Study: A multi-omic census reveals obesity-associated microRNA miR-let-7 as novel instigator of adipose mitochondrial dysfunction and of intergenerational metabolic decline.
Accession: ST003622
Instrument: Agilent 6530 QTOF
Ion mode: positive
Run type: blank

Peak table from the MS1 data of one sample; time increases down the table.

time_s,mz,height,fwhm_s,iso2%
261,125.059,1.8e3,3,-
261,195.122,1.1e3,4,-
261,709.279,9.4e2,2,-
261,377.170,8.4e2,3,-
261,694.147,8.3e2,6,-
261,276.179,3.2e3,2,-
261,597.274,3.0e3,2,-
261,372.219,1.7e3,3,-
261,154.971,1.4e3,3,-
261,136.057,1.4e3,4,-
261,216.130,1.0e3,3,-
262,372.226,1.5e3,3,-
262,386.204,1.2e3,2,-
262,308.034,3.7e3,1,-
262,188.068,3.5e3,2,-
262,453.209,2.7e3,2,-
262,207.066,2.1e3,3,-
262,100.157,1.6e3,9,-
262,109.942,9.4e2,3,-
262,547.267,1.3e3,2,-
262,361.145,1.2e3,3,-
262,180.990,1.0e3,23,-
263,105.035,2.1e3,4,-
263,356.190,1.0e3,2,-
263,268.122,9.3e2,3,-
263,105.034,2.7e3,4,-
263,263.075,2.5e3,3,-
263,88.509,1.2e3,9,-
263,344.225,1.1e3,4,-
263,114.072,3.4e3,4,-
263,303.103,1.6e3,2,-
263,159.969,1.3e3,19,-
263,139.964,1.1e3,23,-
263,944.994,1.1e3,50,-
263,100.184,8.7e2,18,-
263,308.153,8.3e2,3,-
264,737.332,3.3e3,2,-
264,380.162,3.2e3,2,-
264,377.158,2.4e3,2,-
264,368.206,1.5e3,2,-
264,388.150,1.3e3,2,-
264,223.093,1.0e3,5,-
264,241.107,9.0e2,2,-
264,77.040,8.5e2,4,-
264,715.353,1.9e3,3,-
264,136.052,1.3e3,2,-
264,140.962,1.2e3,10,-
264,144.038,1.2e3,3,-
264,390.189,1.1e3,3,-
264,183.098,9.5e2,12,-
264,385.141,9.1e2,2,-
264,396.130,8.3e2,2,-
264,473.196,2.7e3,2,-
264,334.221,1.3e3,2,-
264,130.045,1.0e3,4,-
265,636.342,3.3e3,2,-
265,429.234,2.3e3,2,-
265,253.119,2.0e3,1,-
265,291.075,1.9e3,2,-
265,467.192,1.8e3,3,-
265,159.010,1.4e3,13,-
265,641.297,1.3e3,2,-
265,199.029,9.3e2,8,-
265,102.091,7.9e2,3,-
265,142.960,7.9e2,3,-
265,183.986,7.7e2,3,-
265,261.980,2.0e3,2,-
265,297.191,1.6e3,2,-
265,155.106,1.1e3,3,-
265,150.023,1.1e3,2,-
265,124.089,7.7e2,4,-
266,497.231,1.1e3,2,-
266,459.279,2.7e3,2,-
266,776.403,2.4e3,2,-
266,151.034,1.3e3,5,-
266,309.128,7.9e2,3,-
266,194.140,2.2e3,3,-
266,98.983,1.4e3,30,-
266,91.505,1.4e3,4,-
266,410.161,1.1e3,2,-
266,284.147,7.8e2,3,-
267,268.116,2.3e3,2,-
267,430.232,9.1e2,3,-
267,328.197,3.5e3,3,-
267,210.169,1.8e3,4,-
267,268.119,1.6e3,2,-
267,117.092,1.5e3,7,-
267,145.030,1.3e3,9,-
267,59.056,1.3e3,3,-
267,198.000,1.1e3,4,-
267,109.945,9.5e2,6,-
267,105.954,9.2e2,14,-
268,224.128,2.6e3,2,-
268,680.369,1.6e3,1,-
268,149.117,1.0e3,8,-
268,225.052,8.4e2,2,-
268,194.135,1.9e3,9,-
268,199.027,1.1e3,3,-
268,108.961,9.7e2,20,-
269,402.210,2.5e3,2,-
269,171.098,2.1e3,7,-
269,424.190,1.7e3,2,-
269,421.183,1.6e3,2,-
269,200.996,1.1e3,8,-
269,402.707,9.0e2,1,-
269,503.303,1.3e3,2,-
269,82.023,8.8e2,11,-
270,109.076,1.1e3,15,-
270,541.266,7.9e2,2,-
270,110.011,1.9e3,25,-
270,181.986,1.2e3,3,-
270,419.311,8.9e2,8,-
270,347.134,8.8e2,1,-
271,413.263,9.9e2,3,-
271,195.994,1.7e3,14,-
271,144.034,1.0e3,6,-
271,443.192,8.9e2,3,-
271,132.005,7.7e2,9,-
271,256.155,2.6e3,1,-
271,194.132,1.4e3,2,-
271,303.098,1.4e3,2,-
271,142.961,1.0e3,11,-
271,177.112,8.1e2,16,-
271,172.958,7.6e2,16,-
272,110.013,1.7e3,6,-
272,100.156,1.5e3,16,-
272,151.037,1.4e3,5,-
272,169.121,1.2e3,4,-
272,274.104,8.9e2,2,-
272,539.267,2.6e3,2,-
272,109.944,8.3e2,4,-
272,444.243,7.7e2,2,-
272,372.221,2.6e3,3,-
272,223.990,1.9e3,18,-
272,212.122,1.5e3,2,-
272,377.176,8.8e2,1,-
272,338.162,7.8e2,2,-
273,569.313,3.5e3,2,-
273,154.967,1.8e3,23,-
273,457.224,2.1e3,3,-
273,216.138,1.8e3,2,-
273,173.078,1.5e3,13,-
273,491.301,1.2e3,2,-
274,167.013,2.4e3,19,-
274,190.085,1.8e3,2,-
274,108.963,1.0e3,6,-
274,140.068,3.6e3,11,-
274,170.117,3.6e3,3,-
274,188.128,2.9e3,2,-
274,325.173,9.6e2,2,-
274,694.139,9.0e2,10,-
274,231.123,2.6e3,2,-
274,224.130,1.2e3,3,-
274,115.079,8.0e2,8,-
275,333.032,3.1e3,3,-
275,342.040,1.8e3,3,-
275,583.295,1.7e3,3,-
275,145.031,1.6e3,3,-
275,42.035,1.5e3,3,-
275,479.238,1.2e3,2,-
275,105.044,9.3e2,3,-
275,362.997,8.0e2,3,-
275,305.037,3.6e3,3,67
275,613.338,2.8e3,2,-
275,171.525,2.8e3,2,-
275,569.094,2.7e3,2,-
275,476.759,2.5e3,2,-
275,841.108,2.5e3,2,-
275,402.267,1.8e3,2,-
275,163.537,1.3e3,2,-
275,825.137,1.2e3,2,-
275,895.030,1.1e3,2,-
275,578.042,9.9e2,1,-
275,124.998,8.3e2,2,-
276,601.029,1.3e3,2,-
276,391.283,2.1e3,26,-
276,383.012,1.3e3,3,-
276,308.152,1.5e3,2,-
276,384.978,1.1e3,2,-
277,183.100,1.5e3,3,-
277,195.122,1.1e3,13,-
277,211.167,9.1e2,3,-
277,269.172,2.5e3,2,-
277,224.128,1.3e3,11,-
277,223.092,8.5e2,3,-
277,200.127,8.2e2,1,-
277,416.247,1.5e3,2,-
277,184.987,1.3e3,4,-
277,498.767,1.3e3,3,-
277,151.099,8.8e2,4,-
278,622.362,2.6e3,3,-
278,253.138,1.0e3,2,-
278,144.037,9.5e2,3,-
278,326.708,9.3e2,2,-
278,199.093,8.8e2,2,-
278,622.367,2.6e3,3,-
278,194.137,1.9e3,4,-
278,337.703,1.5e3,2,-
278,335.223,1.4e3,3,-
278,169.120,1.1e3,6,-
